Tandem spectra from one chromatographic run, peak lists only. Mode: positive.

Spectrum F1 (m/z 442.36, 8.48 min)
141.31 | 51; 149.14 | 67; 191.69 | 53; 202.03 | 48; 258.14 | 76; 266.28 | 47; 286.16 | 63; 289.00 | 50; 354.20 | 50; 359.37 | 47; 394.27 | 48; 394.36 | 55; 399.26 | 100; 412.04 | 54; 427.36 | 59; 439.52 | 79; 439.90 | 63; 440.35 | 53

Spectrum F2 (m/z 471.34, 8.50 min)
129.98 | 33; 133.98 | 26; 156.71 | 29; 173.13 | 28; 248.02 | 35; 333.82 | 28; 367.65 | 29; 392.03 | 33; 428.56 | 26; 429.01 | 29; 433.18 | 28; 454.71 | 25; 468.33 | 26; 469.17 | 25; 469.25 | 28; 469.35 | 43; 469.39 | 100; 471.41 | 31

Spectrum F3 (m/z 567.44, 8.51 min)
88.15 | 20; 114.73 | 27; 118.32 | 20; 170.01 | 29; 228.91 | 21; 228.97 | 20; 298.65 | 19; 372.17 | 24; 492.05 | 19; 530.51 | 26; 547.10 | 24; 549.32 | 22; 553.36 | 25; 564.39 | 20; 564.99 | 26; 567.35 | 22; 567.45 | 100; 567.55 | 20

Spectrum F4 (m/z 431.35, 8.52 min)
76.53 | 49; 87.67 | 52; 111.08 | 51; 156.61 | 59; 235.72 | 49; 317.12 | 70; 328.93 | 67; 333.34 | 62; 338.34 | 62; 387.35 | 46; 387.79 | 51; 397.39 | 66; 406.38 | 64; 412.36 | 54; 413.36 | 47; 429.24 | 100; 431.32 | 77; 431.36 | 96

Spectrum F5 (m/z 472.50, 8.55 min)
83.27 | 93; 108.60 | 76; 118.98 | 75; 160.36 | 68; 171.78 | 74; 270.98 | 86; 299.62 | 90; 338.35 | 78; 361.20 | 89; 361.24 | 83; 376.29 | 81; 409.16 | 86; 412.03 | 79; 430.35 | 67; 430.41 | 83; 470.39 | 68; 472.31 | 100; 472.88 | 97

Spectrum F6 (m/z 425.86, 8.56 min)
145.67 | 65; 173.08 | 65; 199.03 | 72; 214.19 | 74; 221.68 | 100; 244.27 | 74; 254.12 | 78; 269.50 | 74; 278.31 | 71; 337.33 | 65; 360.33 | 74; 377.23 | 88; 383.09 | 71; 385.10 | 71; 395.29 | 88; 397.27 | 74; 402.23 | 74; 426.21 | 69

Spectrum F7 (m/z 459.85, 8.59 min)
100.27 | 48; 112.65 | 59; 122.06 | 40; 173.08 | 43; 177.92 | 38; 188.94 | 53; 243.62 | 43; 276.69 | 62; 350.34 | 39; 360.34 | 66; 361.33 | 38; 393.00 | 56; 421.85 | 41; 445.30 | 42; 457.20 | 48; 457.28 | 44; 457.32 | 100; 457.35 | 40

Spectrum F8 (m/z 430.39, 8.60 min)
113.77 | 23; 210.13 | 24; 277.17 | 25; 278.97 | 28; 295.91 | 28; 311.29 | 45; 312.29 | 30; 333.18 | 26; 335.34 | 27; 336.17 | 24; 338.34 | 22; 369.36 | 22; 371.20 | 26; 384.34 | 27; 409.09 | 24; 415.28 | 22; 428.30 | 22; 430.40 | 100

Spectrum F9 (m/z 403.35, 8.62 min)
105.12 | 70; 116.97 | 45; 121.11 | 56; 165.05 | 49; 165.92 | 41; 189.17 | 41; 213.06 | 41; 320.86 | 50; 324.92 | 47; 325.14 | 46; 351.55 | 45; 353.00 | 46; 379.64 | 62; 385.14 | 54; 403.21 | 100; 403.29 | 43; 403.32 | 44; 403.37 | 43

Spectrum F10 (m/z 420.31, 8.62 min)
123.74 | 55; 127.15 | 48; 191.18 | 52; 256.46 | 51; 275.17 | 95; 288.11 | 47; 304.86 | 49; 328.15 | 48; 357.07 | 42; 360.33 | 100; 390.71 | 49; 397.10 | 43; 400.23 | 56; 410.73 | 49; 418.33 | 48; 418.36 | 57; 420.33 | 59; 420.69 | 54

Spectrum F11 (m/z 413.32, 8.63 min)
188.22 | 22; 237.45 | 23; 257.63 | 25; 269.15 | 24; 280.26 | 24; 284.81 | 24; 302.15 | 21; 349.35 | 27; 366.37 | 28; 369.79 | 24; 369.93 | 24; 376.18 | 21; 410.38 | 32; 411.28 | 22; 411.31 | 48; 411.39 | 23; 413.22 | 24; 413.27 | 100

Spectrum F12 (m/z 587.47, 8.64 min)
88.13 | 18; 167.01 | 17; 173.08 | 28; 204.16 | 18; 269.25 | 16; 339.21 | 16; 393.12 | 18; 444.46 | 17; 503.82 | 16; 511.37 | 21; 512.39 | 25; 550.38 | 16; 576.78 | 16; 584.45 | 24; 585.01 | 17; 585.46 | 100; 585.83 | 20; 587.43 | 37

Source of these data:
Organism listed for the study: Homo sapiens
Instrument: maXis
Project: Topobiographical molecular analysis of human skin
